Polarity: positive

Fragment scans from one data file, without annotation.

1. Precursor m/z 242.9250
{71.6966, 25}
{71.7017, 31}
{77.7395, 34}
{89.5527, 30}
{194.0330, 26}
{194.0794, 29}
{195.0871, 100}

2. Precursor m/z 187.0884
{55.9347, 100}
{74.9529, 28}
{90.9478, 36}
{91.9553, 24}
{105.9348, 32}
{113.9635, 23}
{114.9715, 48}
{118.9427, 36}
{119.9507, 19}
{128.9509, 39}
{135.9456, 29}
{136.9531, 19}
{163.9403, 78}
{181.9510, 57}

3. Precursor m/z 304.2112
{61.0459, 3}
{70.0659, 15}
{97.1362, 4}
{139.1785, 3}
{180.8882, 33}
{194.1177, 13}
{195.1044, 4}
{195.1379, 19}
{196.0901, 8}
{208.8837, 61}
{226.8935, 100}
{253.8817, 3}
{280.8676, 40}
{292.7090, 3}

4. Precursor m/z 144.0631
{50.8129, 63}
{57.5271, 7}
{68.5917, 6}
{71.1648, 100}
{115.9130, 6}
{127.9153, 7}
{138.4706, 6}

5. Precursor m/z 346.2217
{69.9547, 19}
{69.9638, 32}
{70.0569, 6}
{88.0757, 2}
{95.0847, 2}
{194.1178, 40}
{194.1532, 11}
{195.0711, 3}
{195.1034, 12}
{195.1380, 68}
{196.0900, 12}
{217.0384, 100}
{255.1129, 6}
{346.2227, 5}

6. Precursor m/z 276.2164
{67.9392, 10}
{70.0519, 26}
{70.0589, 64}
{110.9975, 10}
{148.8912, 6}
{180.8875, 19}
{189.8097, 11}
{194.1175, 30}
{195.1043, 15}
{195.1383, 32}
{208.8837, 41}
{226.8934, 100}
{234.7699, 10}
{252.8727, 83}

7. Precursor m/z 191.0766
{62.9818, 14}
{84.0807, 5}
{147.0517, 8}
{173.0293, 100}
{191.0759, 14}

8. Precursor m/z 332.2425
{75.0262, 6}
{93.0367, 4}
{98.9842, 5}
{195.1379, 7}
{230.0463, 100}
{231.0542, 2}

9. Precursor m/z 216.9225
{68.8982, 8}
{80.9478, 100}
{90.9765, 30}

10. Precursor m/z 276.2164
{70.8878, 11}
{95.0497, 3}
{135.8791, 3}
{152.9187, 3}
{180.8882, 30}
{194.1177, 52}
{195.1035, 5}
{195.1378, 16}
{196.0910, 7}
{208.8829, 58}
{226.8929, 100}
{232.0169, 3}
{243.9377, 3}
{252.8725, 61}

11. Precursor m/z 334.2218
{75.0263, 11}
{93.0366, 5}
{113.0597, 4}
{145.0495, 4}
{194.1175, 8}
{195.1042, 3}
{195.1371, 10}
{196.0911, 4}
{230.0462, 100}
{231.0496, 91}

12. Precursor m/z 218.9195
{69.9909, 98}
{88.0441, 13}
{159.0500, 100}
{177.0602, 58}

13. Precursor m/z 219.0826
{104.9017, 12}
{159.0501, 72}
{177.0609, 28}
{194.0308, 20}
{194.1175, 23}
{195.0874, 55}
{203.1437, 27}
{219.0822, 100}

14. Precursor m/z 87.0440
{69.6535, 8}
{70.0653, 11}
{73.4993, 2}
{75.8160, 1}
{87.0441, 100}

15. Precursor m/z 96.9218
{55.9344, 7}
{69.0336, 100}
{71.0131, 7}
{77.0839, 5}

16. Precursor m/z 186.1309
{55.9348, 55}
{61.0107, 100}
{75.0262, 47}
{79.0211, 55}
{90.9476, 21}
{93.0367, 40}
{105.9349, 20}
{114.9714, 26}
{118.9431, 23}
{128.9509, 21}
{145.1046, 20}
{163.1150, 80}
{163.9405, 41}
{181.9510, 33}

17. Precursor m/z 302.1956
{118.0860, 16}
{194.1180, 100}
{195.1374, 98}
{196.0922, 15}
{206.8872, 30}
{224.8983, 75}
{259.3090, 15}

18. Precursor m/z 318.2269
{69.8850, 73}
{95.0854, 10}
{97.1291, 19}
{183.0187, 11}
{194.1178, 100}
{194.9414, 11}
{195.1379, 48}
{196.0899, 15}
{242.0230, 11}
{256.2211, 10}

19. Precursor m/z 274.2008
{54.6562, 37}
{71.7533, 63}
{143.5454, 35}
{194.1171, 100}
{195.1036, 65}

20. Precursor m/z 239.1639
{67.0544, 61}
{81.0698, 86}
{83.0855, 69}
{95.0854, 89}
{105.0697, 31}
{107.0854, 33}
{109.1012, 29}
{111.0802, 29}
{119.0854, 30}
{145.1008, 31}
{163.1120, 57}
{194.1169, 70}
{221.1528, 87}
{239.1627, 100}

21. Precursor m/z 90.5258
{57.9351, 16}
{65.0388, 69}
{69.8774, 3}
{71.9294, 20}
{72.0808, 4}
{72.9372, 25}
{88.0043, 100}

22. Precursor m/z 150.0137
{57.9274, 4}
{62.9817, 100}
{65.0386, 5}
{66.0419, 7}
{100.8754, 5}
{120.0030, 72}
{150.0134, 40}

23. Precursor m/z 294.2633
{59.0494, 100}
{115.1112, 15}
{154.9134, 6}
{157.8160, 6}
{173.1532, 20}
{194.1177, 67}
{195.1382, 40}
{196.0919, 15}
{223.0410, 6}
{226.8931, 19}
{249.2056, 7}
{270.8382, 21}

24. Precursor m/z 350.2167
{58.0636, 16}
{67.0743, 14}
{69.8859, 100}
{88.9086, 14}
{95.0854, 18}
{191.8021, 14}
{194.1178, 81}
{195.1382, 58}
{196.0908, 16}
{221.9251, 14}

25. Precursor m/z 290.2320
{58.9160, 8}
{67.0546, 9}
{111.0875, 13}
{194.1178, 100}
{195.1036, 21}
{195.1388, 38}
{196.0916, 12}
{196.1420, 10}
{252.8253, 7}

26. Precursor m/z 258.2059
{52.0535, 20}
{62.9129, 14}
{68.0566, 17}
{69.8816, 90}
{194.1186, 94}
{195.1213, 18}
{196.0899, 8}
{196.1413, 100}
{225.8862, 13}
{236.8409, 11}
{236.9303, 5}
{241.8751, 6}
{253.8792, 5}

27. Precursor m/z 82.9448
{51.9195, 10}
{52.1060, 11}
{55.0545, 50}
{60.8841, 9}
{62.3604, 12}
{66.8374, 12}
{69.6823, 100}
{76.1279, 9}
{82.9447, 73}

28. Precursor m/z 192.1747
{93.0577, 3}
{105.0694, 1}
{117.9666, 1}
{119.0489, 1}
{133.0651, 1}
{139.9822, 1}
{140.9832, 2}
{166.9457, 1}
{168.9776, 2}
{175.9170, 2}
{192.1748, 100}

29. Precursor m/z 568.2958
{55.0181, 6}
{68.9685, 4}
{99.0440, 100}

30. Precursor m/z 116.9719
{55.9345, 22}
{58.0653, 32}
{59.0731, 32}
{60.9869, 5}
{63.0025, 5}
{69.8790, 7}
{71.9291, 13}
{72.9370, 49}
{78.9973, 41}
{89.9400, 4}
{90.9473, 22}
{97.0075, 100}
{107.9502, 4}
{115.0538, 3}

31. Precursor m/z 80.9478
{50.5884, 13}
{51.2115, 14}
{51.7273, 10}
{53.0389, 98}
{55.4546, 10}
{59.1033, 12}
{69.6217, 100}
{69.6527, 90}
{74.6440, 15}
{80.9478, 15}

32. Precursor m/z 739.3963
{728.0572, 16}
{728.1694, 18}
{728.2795, 19}
{728.3925, 14}
{728.5052, 9}
{731.0576, 11}
{732.2817, 10}
{732.3987, 10}
{737.2811, 9}
{737.3942, 15}
{737.5069, 14}
{737.6154, 13}
{737.7297, 12}
{739.3961, 100}

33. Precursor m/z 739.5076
{728.0560, 11}
{728.1697, 10}
{728.2808, 15}
{728.3917, 14}
{728.5037, 9}
{731.0634, 8}
{732.2817, 14}
{732.6154, 11}
{737.2853, 10}
{737.3922, 15}
{737.5085, 16}
{737.6248, 13}
{737.7281, 13}
{739.5085, 100}

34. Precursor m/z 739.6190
{727.8347, 13}
{727.9474, 12}
{728.0561, 17}
{728.1714, 18}
{728.2799, 20}
{728.3921, 11}
{732.1721, 12}
{737.1680, 13}
{737.2814, 9}
{737.3884, 19}
{737.5056, 21}
{737.6186, 13}
{737.7339, 9}
{739.6203, 100}

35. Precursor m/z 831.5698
{818.3139, 3}
{818.8194, 5}
{819.0611, 6}
{819.1924, 3}
{819.4512, 4}
{823.5722, 4}
{823.6940, 3}
{824.0704, 3}
{829.3145, 3}
{829.4409, 3}
{829.5667, 9}
{829.6963, 2}
{829.8209, 5}
{831.5662, 100}

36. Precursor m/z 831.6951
{818.9380, 5}
{819.0641, 5}
{819.1917, 5}
{822.6879, 3}
{823.5677, 4}
{823.6945, 3}
{823.8078, 4}
{826.0698, 3}
{829.3167, 7}
{829.4415, 6}
{829.5690, 9}
{829.6954, 6}
{829.9461, 3}
{831.6953, 100}

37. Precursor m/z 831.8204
{818.9444, 3}
{819.0559, 4}
{819.1889, 3}
{819.3114, 4}
{819.5720, 3}
{823.5656, 4}
{823.6974, 5}
{823.8220, 4}
{826.3163, 4}
{829.3135, 4}
{829.4384, 5}
{829.5652, 9}
{829.6912, 9}
{831.8184, 100}

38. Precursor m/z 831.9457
{818.5699, 5}
{818.8194, 5}
{819.0643, 9}
{819.1921, 9}
{822.8204, 6}
{823.6931, 6}
{824.5664, 6}
{824.9394, 6}
{826.1954, 6}
{829.4423, 13}
{829.5673, 5}
{829.6948, 11}
{830.0681, 5}
{831.9488, 100}

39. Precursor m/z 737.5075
{726.2796, 16}
{726.3922, 16}
{726.5038, 11}
{726.6136, 15}
{726.7280, 10}
{732.7286, 8}
{733.1696, 10}
{733.4041, 7}
{735.5034, 10}
{735.6177, 18}
{735.7296, 16}
{735.8404, 10}
{735.9537, 9}
{737.5069, 100}

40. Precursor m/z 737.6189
{726.1671, 7}
{726.2791, 11}
{726.3916, 15}
{726.5027, 12}
{726.6150, 12}
{726.7271, 7}
{731.3943, 7}
{735.3940, 6}
{735.5062, 13}
{735.6179, 8}
{735.7301, 15}
{735.8415, 17}
{735.9538, 7}
{737.6195, 100}

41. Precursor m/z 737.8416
{725.8373, 8}
{725.9470, 7}
{726.1876, 19}
{726.2840, 19}
{726.3912, 23}
{726.5027, 27}
{726.6160, 9}
{726.7283, 8}
{734.2817, 9}
{735.5037, 16}
{735.6166, 19}
{735.8392, 19}
{735.9528, 7}
{737.8429, 100}

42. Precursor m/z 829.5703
{816.6951, 2}
{816.9380, 4}
{817.0670, 6}
{817.1921, 3}
{817.3188, 3}
{824.1917, 3}
{824.3185, 3}
{827.1987, 3}
{827.4415, 7}
{827.5731, 7}
{827.7034, 5}
{827.8199, 4}
{827.9285, 3}
{829.5693, 100}

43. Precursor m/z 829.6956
{816.6851, 4}
{816.8129, 5}
{816.9398, 5}
{817.0650, 7}
{820.5750, 4}
{822.4351, 3}
{823.9352, 4}
{824.0670, 5}
{824.3203, 3}
{827.3168, 10}
{827.4420, 8}
{827.5676, 5}
{827.6917, 8}
{829.6945, 100}

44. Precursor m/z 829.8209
{816.8123, 4}
{816.9390, 6}
{817.0639, 6}
{817.1915, 6}
{823.9440, 2}
{824.0650, 5}
{824.3214, 3}
{825.6996, 2}
{827.3148, 6}
{827.4419, 9}
{827.5708, 8}
{827.6946, 7}
{827.8203, 5}
{829.8204, 100}

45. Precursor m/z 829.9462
{816.4405, 5}
{816.5673, 4}
{816.6922, 5}
{816.8132, 4}
{816.9380, 7}
{817.0640, 8}
{817.1927, 8}
{824.1884, 5}
{827.1953, 15}
{827.4407, 9}
{827.5815, 7}
{827.8220, 12}
{828.0700, 5}
{829.9481, 100}

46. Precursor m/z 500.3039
{69.9669, 100}
{97.1295, 17}
{140.0688, 16}
{194.1181, 68}
{195.1042, 25}
{196.0903, 26}
{215.2527, 16}
{333.1848, 15}
{419.7409, 15}
{494.8140, 16}

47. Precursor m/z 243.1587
{69.8843, 100}
{70.0183, 16}
{81.0698, 24}
{90.8694, 18}
{97.1359, 20}
{99.0799, 18}
{99.9093, 17}
{194.1178, 37}
{195.1380, 75}
{196.0915, 18}
{196.1691, 20}
{211.1150, 19}
{217.0571, 17}

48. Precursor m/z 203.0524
{69.9151, 20}
{83.9390, 25}
{84.0810, 37}
{131.9505, 25}
{149.0236, 100}
{195.0874, 41}
{195.1194, 22}

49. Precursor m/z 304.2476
{69.9066, 7}
{180.8878, 26}
{190.8732, 7}
{191.1662, 2}
{194.1179, 16}
{195.1031, 7}
{195.1379, 33}
{195.1748, 3}
{196.0915, 7}
{208.8831, 58}
{226.8935, 100}
{253.8817, 4}
{280.8676, 44}

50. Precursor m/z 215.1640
{82.9957, 4}
{95.0856, 4}
{164.9661, 48}
{166.9456, 43}
{174.8022, 4}
{184.9560, 9}
{192.9618, 100}
{194.1170, 28}
{194.1617, 4}
{195.1035, 2}
{195.1378, 17}
{195.1741, 4}
{196.0911, 8}
{210.9721, 22}

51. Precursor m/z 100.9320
{52.4868, 59}
{76.3010, 63}
{79.5270, 68}
{92.1085, 58}
{95.0491, 100}

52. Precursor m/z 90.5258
{57.9351, 16}
{65.0388, 88}
{69.9040, 2}
{70.0535, 2}
{71.9295, 10}
{72.0807, 5}
{72.9373, 20}
{88.0043, 100}

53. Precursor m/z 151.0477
{50.9388, 67}
{67.0014, 81}
{151.0478, 100}

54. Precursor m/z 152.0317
{51.2270, 17}
{59.0739, 17}
{62.5352, 19}
{70.1502, 100}
{86.3523, 22}
{99.6877, 18}

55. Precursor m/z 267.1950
{59.0315, 100}
{61.0108, 39}
{75.0262, 49}
{77.0055, 4}
{77.0419, 81}
{79.0211, 12}
{93.0368, 29}
{95.0325, 4}
{125.0198, 3}
{151.0355, 7}
{171.0419, 5}
{195.1380, 3}
{195.1749, 6}
{267.1950, 4}

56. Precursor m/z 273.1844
{81.0698, 7}
{93.0699, 8}
{95.0858, 10}
{105.0702, 7}
{119.0852, 9}
{131.0854, 7}
{145.1011, 6}
{157.1013, 7}
{195.1030, 21}
{195.1381, 100}
{195.1743, 72}
{196.0057, 7}
{255.1739, 8}
{273.1868, 58}

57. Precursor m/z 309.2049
{59.0315, 100}
{60.0348, 15}
{61.0108, 34}
{75.0263, 51}
{76.0296, 7}
{77.0419, 59}
{78.0452, 7}
{93.0368, 24}
{151.0356, 9}
{195.1381, 14}
{195.1751, 22}
{268.0652, 8}
{285.0733, 14}
{286.0753, 97}

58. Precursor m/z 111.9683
{60.0044, 5}
{70.9419, 100}
{88.9523, 19}
{111.9682, 6}

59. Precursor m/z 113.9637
{72.9373, 100}
{90.9478, 24}
{113.9637, 9}

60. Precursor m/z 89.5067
{55.9347, 3}
{69.8806, 2}
{70.0322, 2}
{72.9372, 38}
{74.9977, 8}
{77.9988, 10}
{87.0041, 100}

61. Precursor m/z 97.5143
{55.0546, 2}
{55.9347, 35}
{56.9426, 100}
{72.9373, 45}
{90.9478, 8}

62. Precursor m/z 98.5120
{55.9350, 3}
{56.9426, 100}
{57.9351, 25}
{70.0520, 7}
{72.9372, 30}

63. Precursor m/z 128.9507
{55.0543, 47}
{55.9349, 32}
{58.0755, 9}
{69.9806, 100}
{70.0375, 59}
{70.0561, 44}
{74.9006, 15}
{78.9970, 26}
{97.0076, 62}
{97.0596, 6}
{113.1531, 6}
{120.0235, 9}

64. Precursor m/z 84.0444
{56.0499, 51}
{57.0336, 1}
{69.5235, 6}
{69.8538, 4}
{70.1516, 3}
{84.0446, 100}

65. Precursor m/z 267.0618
{59.0314, 100}
{61.0107, 39}
{62.9900, 3}
{75.0262, 49}
{77.0054, 4}
{77.0418, 82}
{79.0211, 12}
{81.0700, 3}
{93.0367, 29}
{95.0322, 4}
{125.0198, 3}
{151.0354, 7}
{171.0415, 6}
{195.1754, 3}

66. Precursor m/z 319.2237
{82.1097, 1}
{104.1386, 1}
{194.1162, 1}
{195.1742, 5}
{196.0901, 1}
{319.2234, 100}

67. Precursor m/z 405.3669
{60.0810, 7}
{85.0285, 100}
{346.2930, 3}
{405.3669, 43}

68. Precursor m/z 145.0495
{50.4482, 19}
{58.6117, 17}
{59.4242, 18}
{62.8561, 16}
{69.0336, 28}
{70.2367, 100}
{85.0282, 38}

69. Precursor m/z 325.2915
{69.9225, 3}
{75.0261, 89}
{93.0366, 100}
{107.0524, 2}
{116.0524, 4}
{194.1179, 3}
{325.2915, 32}

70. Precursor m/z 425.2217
{55.9347, 16}
{72.9372, 16}
{90.9478, 16}
{97.9687, 19}
{113.9638, 100}
{113.9759, 22}
{127.9920, 25}
{131.9743, 22}
{131.9868, 22}
{141.9588, 57}
{142.0075, 16}
{159.9695, 65}
{188.0131, 22}
{338.1899, 26}

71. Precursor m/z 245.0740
{54.9540, 17}
{65.0354, 19}
{104.1069, 37}
{162.9784, 16}
{206.1123, 19}
{242.2543, 17}
{245.0737, 100}

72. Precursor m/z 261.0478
{69.9957, 100}
{98.9839, 24}
{194.1163, 15}
{195.0867, 43}
{261.0473, 90}

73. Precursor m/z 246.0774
{57.0944, 2}
{63.6087, 2}
{69.9845, 16}
{71.0033, 2}
{73.8172, 3}
{246.0773, 100}

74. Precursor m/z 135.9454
{55.9347, 27}
{65.0395, 10}
{72.9374, 9}
{90.9477, 34}
{91.0546, 10}
{94.9004, 11}
{109.0107, 100}

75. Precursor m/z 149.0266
{61.0111, 6}
{62.9901, 7}
{65.0059, 49}
{121.0288, 35}
{121.0393, 8}
{149.0252, 100}

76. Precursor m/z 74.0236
{56.0497, 100}
{57.0338, 18}
{58.0654, 56}
{59.0732, 24}
{66.4566, 10}
{67.9162, 10}
{69.7866, 88}
{74.0237, 25}

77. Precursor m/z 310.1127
{81.0334, 4}
{90.9340, 3}
{97.0286, 8}
{119.0908, 3}
{180.0657, 4}
{193.9302, 8}
{194.1584, 100}
{194.9793, 3}
{195.1388, 3}
{195.9300, 4}
{210.0755, 3}
{213.8560, 3}
{244.0629, 11}
{292.1027, 9}

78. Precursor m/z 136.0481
{70.2669, 100}
{94.8997, 25}
{109.0108, 52}

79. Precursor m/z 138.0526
{68.9427, 83}
{96.9376, 93}
{98.9837, 58}
{114.9477, 100}
{121.0285, 96}

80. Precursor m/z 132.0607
{70.0181, 6}
{88.0586, 5}
{90.0551, 79}
{91.0583, 100}
{92.9005, 4}
{115.0698, 6}

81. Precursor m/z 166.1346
{85.0283, 6}
{87.0330, 9}
{104.0423, 21}
{105.0433, 100}
{105.1104, 25}
{130.9818, 37}
{144.0013, 9}
{144.9977, 80}

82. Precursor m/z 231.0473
{69.9202, 8}
{69.9265, 4}
{70.0793, 24}
{70.9301, 4}
{102.0547, 4}
{193.9306, 44}
{194.1581, 7}
{194.9393, 13}
{195.1026, 4}
{195.9312, 22}
{196.0076, 8}
{196.1683, 6}
{225.8894, 4}
{231.0475, 100}

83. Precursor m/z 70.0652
{68.0495, 2}
{70.0651, 100}

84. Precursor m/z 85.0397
{67.0547, 15}
{85.0397, 100}

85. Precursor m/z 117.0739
{58.0653, 90}
{59.0731, 100}
{70.0650, 14}
{71.0684, 47}
{117.0741, 5}

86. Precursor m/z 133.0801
{70.0515, 13}
{88.0586, 3}
{90.0547, 71}
{91.0584, 100}
{105.0699, 3}
{133.0801, 50}

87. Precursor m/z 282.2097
{103.0388, 6}
{165.1315, 100}

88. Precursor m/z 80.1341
{60.0778, 7}
{61.0923, 26}
{62.0918, 100}
{69.9465, 4}

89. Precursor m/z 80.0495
{58.0704, 2}
{60.0750, 9}
{61.0923, 19}
{62.0891, 100}
{80.0497, 8}

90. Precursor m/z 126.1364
{53.9480, 18}
{70.0116, 100}
{79.9585, 24}
{97.1294, 30}
{107.1067, 18}

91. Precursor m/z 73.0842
{54.0422, 4}
{55.0545, 10}
{56.0579, 100}
{57.0531, 5}
{58.0610, 22}
{69.7540, 4}
{69.8687, 3}
{73.0842, 62}
